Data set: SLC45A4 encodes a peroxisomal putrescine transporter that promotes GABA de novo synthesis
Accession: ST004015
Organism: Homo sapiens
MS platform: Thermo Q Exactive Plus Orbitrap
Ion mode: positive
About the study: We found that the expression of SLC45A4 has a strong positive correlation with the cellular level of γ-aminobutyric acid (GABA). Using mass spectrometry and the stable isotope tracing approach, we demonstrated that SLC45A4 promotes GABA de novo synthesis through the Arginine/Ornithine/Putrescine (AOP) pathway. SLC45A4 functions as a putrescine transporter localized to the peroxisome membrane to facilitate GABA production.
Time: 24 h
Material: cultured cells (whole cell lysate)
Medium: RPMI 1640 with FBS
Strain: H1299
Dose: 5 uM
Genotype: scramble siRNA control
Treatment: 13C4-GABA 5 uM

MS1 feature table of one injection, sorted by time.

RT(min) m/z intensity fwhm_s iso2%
8.66 340.996 6.0e4 24 -
8.67 299.970 1.0e5 24 -
8.67 202.056 7.5e4 28 -
8.68 182.026 8.0e4 72 -
8.68 339.017 9.2e4 25 -
8.68 297.007 7.4e4 21 -
8.68 159.016 3.5e4 27 -
8.69 166.667 1.3e5 60 -
8.69 256.964 4.4e4 21 -
8.69 183.032 3.7e4 47 -
8.70 281.029 8.1e4 24 -
8.70 296.055 7.3e4 5 -
8.70 352.996 3.6e4 3 -
8.71 296.005 2.8e5 5 -
8.72 255.028 2.4e5 5 -
8.72 315.049 1.2e5 5 -
8.72 233.076 1.0e5 6 -
8.72 317.987 8.3e4 5 -
8.72 274.023 7.1e4 5 -
8.72 280.027 7.0e4 5 -
8.72 393.973 5.0e4 5 -
8.72 411.031 4.7e4 4 -
8.72 176.055 3.3e4 4 -
8.72 220.019 2.1e5 7 -
8.72 149.060 1.1e5 13 -
8.72 389.050 5.2e4 5 -
8.72 258.045 3.5e4 4 -
8.72 134.045 3.2e4 6 -
8.73 186.043 4.9e4 58 -
8.75 383.037 8.9e4 4 -
8.76 361.056 1.5e5 6 -
8.76 289.992 1.4e5 6 -
8.76 365.978 6.7e4 4 -
8.76 350.000 5.7e4 4 -
8.76 214.006 5.6e4 12 -
8.76 345.077 3.4e4 3 -
8.76 274.014 3.3e4 4 -
8.77 407.004 4.2e4 3 -
8.77 385.022 3.6e4 6 -
8.77 188.091 3.5e4 675 -
